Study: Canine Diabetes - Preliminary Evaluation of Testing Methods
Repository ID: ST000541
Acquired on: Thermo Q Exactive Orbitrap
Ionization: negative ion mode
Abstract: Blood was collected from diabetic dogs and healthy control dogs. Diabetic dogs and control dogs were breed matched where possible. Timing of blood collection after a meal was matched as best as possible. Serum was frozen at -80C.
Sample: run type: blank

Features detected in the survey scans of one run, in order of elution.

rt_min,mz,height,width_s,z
10.36,93.0075,1.1e5,3,-
10.38,80.9744,1.3e5,57,-
10.38,449.2757,8.4e4,2,1
10.38,439.2466,4.2e4,2,1
10.39,93.0075,1.2e5,4,-
10.40,201.1133,2.4e4,5,-
10.40,92.9276,6.3e4,23,-
10.41,211.0975,5.1e4,3,1
10.43,285.1341,2.1e4,2,-
10.43,98.0244,5.4e4,9,-
10.43,237.1106,3.3e4,2,1
10.45,83.0358,3.4e4,181,-
10.45,78.9585,2.1e4,7,-
10.45,98.0244,5.3e4,6,-
10.45,94.9247,4.5e4,11,-
10.46,439.2467,1.5e5,2,1
10.46,517.2626,3.0e4,2,1
10.46,466.2654,2.4e4,2,1
10.47,93.0074,1.1e5,2,-
10.49,101.0241,4.7e4,321,-
10.50,93.0074,1.1e5,4,-
10.50,171.1027,2.3e4,3,-
10.50,301.0718,5.8e4,2,1
10.52,329.2331,3.9e4,3,1
10.53,217.0634,4.9e4,3,1
10.54,173.1182,9.8e4,3,1
10.54,310.1634,4.3e4,2,1
10.56,88.0036,4.5e4,16,-
10.57,93.0074,1.1e5,2,-
10.57,94.9247,4.3e4,8,-
10.58,517.2632,3.1e4,2,1
10.59,466.2659,2.3e4,2,1
10.59,210.0407,6.1e4,4,-
10.60,157.0871,2.1e4,10,-
10.61,93.0074,1.0e5,2,1
10.63,169.0870,1.0e5,3,1
10.64,267.0874,3.3e4,3,1
10.64,78.9585,2.1e4,6,-
10.69,141.0922,4.1e4,3,-
10.70,329.2331,2.3e4,2,1
10.73,82.9536,9.8e4,53,-
10.73,227.1290,3.4e4,2,-
10.74,93.0075,1.1e5,7,-
10.74,225.1496,8.7e4,2,1
10.76,93.0075,1.0e5,2,-
10.78,92.9276,6.8e4,17,-
10.80,78.9585,2.2e4,7,-
10.81,92.9745,3.1e4,56,-
10.82,94.9247,5.0e4,13,-
10.83,169.0870,6.8e4,3,-
10.84,93.0075,1.2e5,4,1
10.89,489.1038,3.4e4,3,-
10.90,187.1339,1.1e5,3,1
10.92,98.0244,5.0e4,23,-
10.92,309.1707,4.8e4,3,1
10.92,90.9804,4.4e4,62,-
10.94,248.9603,1.4e5,259,-
10.94,365.2097,1.4e5,2,1
10.94,170.9442,9.1e4,317,-
10.94,92.9276,6.9e4,13,-
10.94,459.1911,5.1e4,2,1
10.94,387.1918,4.6e4,2,1
10.94,94.9247,4.3e4,2,-
10.94,465.2078,3.9e4,2,1
10.95,157.0118,2.8e4,159,-
10.96,94.9247,5.2e4,43,-
10.96,203.1289,4.0e4,3,1
11.02,93.0075,1.1e5,12,-
11.05,187.1338,3.4e4,3,-
11.05,127.8737,2.6e4,33,-
11.05,129.8705,2.1e4,28,-
11.06,439.2466,1.2e5,3,-
11.06,93.0074,1.2e5,1,-
11.06,450.2790,6.5e4,4,-
11.06,459.1913,5.1e4,2,1
11.06,387.1918,4.8e4,2,1
11.06,465.2078,4.4e4,2,1
11.06,173.1182,4.1e4,6,1
11.06,441.2438,4.0e4,3,1
11.07,375.2385,2.6e4,2,-
11.08,403.2698,4.1e4,3,1
11.08,88.9877,3.6e4,2,-
11.08,152.0354,2.9e4,4,-
11.08,440.2500,2.9e4,3,-
11.08,517.2625,2.1e4,3,1
11.08,215.1649,3.5e4,2,-
11.10,181.0875,2.9e4,4,1
11.11,179.0713,1.3e5,3,-
11.11,180.0797,5.9e4,4,-
11.15,239.0596,1.0e5,3,-
11.15,240.0598,2.2e4,3,-
11.16,88.0036,4.5e4,48,-
11.16,93.0075,1.3e5,6,-
11.21,93.0075,1.1e5,3,-
11.21,125.0972,8.8e4,3,1
11.21,237.0743,8.5e4,3,1
11.21,211.1339,4.0e4,3,1
11.25,272.1867,2.4e4,13,-
11.29,290.1972,8.8e4,14,-
11.29,199.0975,5.2e4,4,1
11.29,280.1684,3.6e4,14,-
11.29,93.0075,1.2e5,3,-
11.31,93.0075,1.1e5,3,-
11.31,187.1339,6.4e4,3,1
11.31,237.1131,2.3e4,3,-
11.32,114.9898,5.8e4,416,-
11.33,188.9515,5.8e4,4,1
11.33,90.9333,3.4e4,32,-
11.35,88.9877,5.2e4,1,-
11.36,99.0086,2.3e4,127,-
11.37,152.0354,3.9e4,6,-
11.38,93.0075,1.1e5,6,-
11.38,329.2332,1.4e5,3,1
11.39,239.1288,2.1e4,2,-
11.41,221.0819,3.8e4,3,1
11.42,264.1240,2.8e4,2,1
11.42,190.0510,4.0e4,2,-
11.44,315.1813,5.6e4,2,-
11.45,93.0075,1.1e5,2,-
11.46,155.1078,4.9e4,3,1
11.46,201.1496,2.1e4,3,-
11.50,93.0075,1.1e5,2,-
11.50,248.9800,2.7e4,5,-
11.50,183.1024,2.4e4,2,-
11.50,265.1420,2.1e4,2,-
11.51,107.0362,2.3e4,1,-
11.52,92.9277,6.9e4,146,-
11.52,119.0363,4.8e4,2,-
11.53,93.0075,1.1e5,2,-
11.55,331.2489,4.6e4,3,1
11.55,179.0712,2.1e4,4,-
11.56,270.2073,2.6e4,2,-
11.56,201.1496,5.4e4,3,1
11.57,88.9877,4.8e4,1,-
11.57,110.0359,2.7e4,2,-
11.57,107.0361,2.1e4,2,-
11.59,107.0361,2.9e4,1,-
11.62,93.0075,1.1e5,5,-
11.63,88.9877,4.4e4,1,-
11.63,251.0924,5.8e4,2,1
11.63,207.9311,3.4e4,101,1
11.63,459.1913,3.0e4,4,-
11.63,235.9260,2.2e4,79,-
11.64,207.1026,6.6e4,2,1
11.64,140.9127,2.6e4,78,-
11.64,238.9316,3.3e4,243,-
11.65,253.1444,7.6e4,2,1
11.65,387.1921,3.2e4,4,1
11.65,365.2097,9.9e4,3,1
11.65,465.2080,3.1e4,4,1
11.66,267.0660,3.8e4,2,1
11.66,237.1131,3.4e4,2,-
11.66,127.8737,3.3e4,45,-
11.66,171.1027,2.2e4,5,-
11.66,223.1337,2.6e4,2,-
11.67,90.9804,4.2e4,37,-
11.68,201.1496,5.2e4,3,1
11.68,129.8705,2.3e4,47,-
11.69,93.0075,1.1e5,5,-
11.69,331.2495,6.3e4,2,1
11.69,90.9333,4.2e4,23,-
11.70,107.0361,2.2e4,2,-
11.74,163.0624,2.1e4,2,-
11.74,88.9877,4.5e4,3,-
11.74,94.9247,4.2e4,5,-
11.77,311.1862,1.1e5,2,1
11.77,193.0869,6.3e4,2,1
11.81,325.2018,6.7e4,2,1
11.81,107.0361,4.1e4,2,-
11.81,122.0361,3.0e4,1,-
11.81,253.1808,2.5e4,3,-
11.83,92.0249,1.3e5,15,-
11.83,88.9877,5.1e4,1,-
11.83,107.0362,4.2e4,1,-
11.83,122.0362,3.3e4,1,-
11.83,136.0517,2.7e4,1,-
11.83,107.0249,2.2e4,4,-
11.84,94.9247,4.6e4,72,-
11.84,287.2226,3.0e4,2,1
11.85,207.1389,1.2e5,3,1
11.85,241.1444,3.1e4,9,1
11.86,93.0075,1.1e5,7,-
11.86,94.9804,3.4e4,128,-
11.87,201.9912,1.2e5,3,1
11.87,88.9877,4.4e4,1,-
11.88,93.0075,1.0e5,3,-
11.88,331.2490,7.4e4,2,1
11.90,307.1550,5.4e4,3,1
11.93,117.0193,4.5e4,3,-
11.94,148.0517,2.1e4,1,-
11.98,88.9877,5.9e4,2,-
11.98,122.0362,3.5e4,1,-
11.98,136.0517,2.8e4,2,-
12.00,257.1757,5.7e4,2,1
12.00,201.1496,4.0e4,2,1
12.01,183.1025,4.6e4,2,-
12.01,377.1581,2.1e4,2,1
12.03,93.0075,1.1e5,12,-
12.04,88.9877,5.0e4,1,-
12.05,107.0249,2.1e4,3,-
12.05,166.0510,3.9e4,4,-
12.06,90.9803,4.3e4,13,-
12.06,279.1600,4.7e4,3,1
12.07,261.1493,2.4e4,2,-
12.09,236.1416,5.6e4,2,1
12.09,107.0361,3.6e4,6,-
12.09,211.1340,2.7e4,3,-
12.09,177.0920,7.9e4,2,1
12.11,221.1543,1.1e5,2,1
12.11,351.1341,4.4e4,2,1
12.11,429.1509,4.0e4,2,1
12.11,197.9631,1.2e5,82,-
12.11,236.1055,1.1e5,2,1
12.11,329.1523,1.1e5,2,1
12.11,167.9317,7.0e4,80,-
12.11,273.2071,6.7e4,2,1
12.11,90.9333,6.3e4,29,-
12.11,220.1458,5.2e4,2,-
12.11,423.1335,2.6e4,3,-
12.12,395.2439,5.0e4,2,1
12.12,431.2205,3.7e4,2,1
12.12,169.9289,2.7e4,65,-
12.12,322.8865,2.3e4,99,-
12.16,169.1233,6.4e4,3,1
12.16,150.9415,3.5e4,80,-
12.16,355.1762,3.4e4,2,-
12.17,377.1579,5.6e4,2,1
12.18,107.0361,9.3e4,1,-
12.18,88.9877,7.8e4,1,-
12.18,122.0361,7.2e4,1,-
12.18,131.0361,6.5e4,1,-
12.18,163.0625,5.6e4,1,-
12.18,136.0516,4.9e4,1,-
12.18,132.0568,3.6e4,1,-
12.18,133.0520,3.4e4,1,-
12.18,121.0519,3.3e4,1,-
12.18,148.0516,3.2e4,1,-
12.18,125.0356,2.9e4,4,-
12.18,123.0564,2.5e4,1,-
12.18,149.0469,2.2e4,3,-
12.19,161.0462,2.1e4,3,-
12.19,243.1963,5.3e4,2,1
12.20,93.0074,1.1e5,6,-
12.20,500.2781,2.4e4,6,-
12.20,121.9441,6.3e4,152,-
12.21,90.9802,4.2e4,15,-
12.21,307.1549,3.1e4,3,1
12.22,82.9536,1.3e5,142,-
12.23,109.0406,8.5e4,2,-
12.24,107.0361,8.8e4,1,-
12.24,88.9877,6.8e4,2,-
12.24,122.0361,6.8e4,1,-
12.24,110.0359,5.8e4,1,-
12.24,136.0516,5.0e4,2,-
12.24,163.0625,4.3e4,1,-
12.24,121.0520,3.7e4,1,-
12.24,133.0520,3.5e4,2,-
12.24,132.0568,3.5e4,3,-
12.24,107.0249,3.0e4,2,-
12.24,149.0470,2.2e4,2,-
12.24,152.0466,2.2e4,2,-
12.24,113.0355,2.2e4,2,-
12.25,84.9508,4.7e4,133,-
12.25,435.2961,3.6e4,3,1
12.27,215.1650,2.1e4,3,-
12.27,93.0074,1.1e5,3,-
12.27,91.0296,5.2e4,92,-
12.27,287.2226,4.1e4,2,1
12.29,109.0406,1.3e5,1,-
12.29,180.8996,1.2e5,425,-
12.29,122.0361,1.0e5,1,-
12.29,110.0359,9.9e4,1,-
12.29,136.0516,9.2e4,1,-
12.29,163.0625,9.1e4,1,-
12.29,258.9156,8.1e4,397,-
12.29,121.0520,8.0e4,1,-
12.29,124.0516,8.0e4,1,-
12.29,134.0361,7.2e4,1,-
12.29,131.0361,6.8e4,1,-
12.29,135.0313,6.6e4,1,-
12.29,120.0203,5.6e4,1,-
12.29,148.0516,5.2e4,1,-
12.29,133.0520,5.2e4,1,-
12.29,149.0468,5.0e4,1,-
12.29,140.0465,4.8e4,1,-
12.29,95.0248,4.8e4,1,-
12.29,132.0568,4.6e4,1,-
12.29,126.0308,4.5e4,1,-
12.29,134.0472,4.1e4,1,-
12.29,152.0465,4.1e4,1,-
12.29,108.0202,4.1e4,1,-
12.29,107.0249,3.8e4,1,-
12.29,112.0152,3.4e4,2,-
12.29,123.9021,3.4e4,1,-
12.29,125.0356,3.3e4,1,-
12.29,161.0465,3.3e4,1,-
12.29,326.9031,3.0e4,49,-
12.29,164.0466,2.9e4,1,-
12.29,113.0355,2.9e4,1,-
12.29,175.0622,2.8e4,2,-
12.29,123.0564,2.6e4,1,-
12.29,82.0294,2.6e4,1,-
12.29,136.0152,2.5e4,1,-
12.29,99.0197,2.4e4,1,-
12.29,111.0312,2.4e4,2,-
12.29,121.0408,2.4e4,1,-
12.29,150.0671,2.3e4,1,-
12.29,127.0514,2.3e4,1,-
12.29,158.0470,2.3e4,1,-
12.29,123.0201,2.3e4,2,-
12.29,172.0630,2.3e4,1,-
12.30,355.1760,2.9e4,2,-
12.30,93.0074,1.0e5,1,-
12.32,93.0074,1.1e5,3,-
12.32,343.2125,3.3e4,3,1
12.32,209.1546,2.5e4,3,-
12.33,425.2676,6.6e4,2,1
12.34,500.2782,4.5e4,4,1
12.35,307.1549,2.1e4,3,-
12.35,122.0361,1.0e5,1,-
12.35,107.0361,9.4e4,2,-
12.35,88.9877,8.2e4,2,-
12.35,163.0625,8.1e4,1,-
12.35,131.0361,7.7e4,2,-
12.35,110.0359,6.8e4,2,-
12.35,136.0516,6.1e4,2,-
12.35,121.0520,5.2e4,1,-
12.35,132.0568,5.1e4,1,-
12.35,133.0521,4.7e4,1,-
12.35,148.0516,3.8e4,2,-
12.35,140.0466,3.4e4,2,-
12.35,149.0468,3.2e4,2,-
12.35,126.0309,2.3e4,2,-
12.35,164.0465,2.2e4,2,-
12.37,128.9597,7.3e4,1,-
12.37,316.9476,4.0e4,239,-
12.37,93.0074,1.1e5,5,-
12.39,136.8946,8.5e4,83,-
12.41,163.0625,8.3e4,1,-
12.41,122.0361,7.9e4,1,-
12.41,148.0516,4.6e4,1,-
12.41,127.0513,2.5e4,1,-
12.41,124.0517,6.3e4,1,-
12.41,132.0568,4.9e4,1,-
12.41,287.2226,4.6e4,2,1
12.41,140.0466,2.6e4,1,-
12.41,150.0673,2.3e4,1,-
12.42,277.1805,5.8e4,2,1
12.44,107.0361,1.1e5,2,-
12.44,88.9877,1.3e5,1,-
12.44,109.0406,1.1e5,3,-
12.44,136.0517,5.7e4,3,-
12.44,107.0249,3.7e4,2,-
12.44,113.0354,3.4e4,1,-
12.44,84.0085,2.3e4,2,-
12.46,92.0249,1.3e5,2,-
12.46,588.3302,6.9e4,7,-
12.47,90.9333,7.9e4,18,-
12.47,368.9762,3.4e4,9,-
12.47,271.1914,5.9e4,2,1
12.47,589.3338,2.9e4,7,-
12.48,93.0074,1.1e5,3,-
12.49,149.0468,3.4e4,2,-
12.50,205.8395,3.9e4,57,-
12.51,315.2536,4.5e4,3,1
12.52,93.0074,1.0e5,3,-
12.55,90.9332,7.8e4,3,-
12.56,564.3303,3.8e4,7,-
12.56,500.2778,3.6e4,3,-
12.56,207.8365,3.4e4,48,-
12.58,148.0516,5.4e4,4,-
12.58,149.0468,3.6e4,2,-
12.58,150.0672,2.7e4,7,-
12.58,186.0784,2.1e4,4,-
12.60,195.1389,4.4e4,2,-
12.60,307.1162,5.8e4,2,1
12.62,108.0202,2.4e4,3,-
12.63,122.0361,8.5e4,2,-
12.64,90.9332,8.3e4,30,-
12.64,300.0668,5.3e4,3,1
12.64,271.0642,3.0e4,3,-
12.64,290.0381,3.8e4,3,1
12.64,211.0360,2.2e4,2,-
12.64,319.0691,2.1e4,3,-
12.65,257.0485,4.5e4,3,1
12.66,286.0513,4.7e4,3,-
12.66,276.0222,3.2e4,2,-
12.66,215.1649,2.4e4,3,-
12.67,379.1733,2.8e4,3,-
12.68,145.0518,1.3e5,2,1
12.68,122.0360,1.2e5,1,-
12.68,163.0625,1.2e5,1,-
12.68,124.0516,1.0e5,2,-
12.68,131.0363,1.0e5,2,-
12.68,110.0359,1.0e5,2,-
12.68,132.0567,6.5e4,1,-
12.68,133.0520,6.3e4,2,-
12.68,121.0519,6.0e4,2,-
12.68,140.0465,4.5e4,1,-
12.68,107.0249,4.5e4,2,-
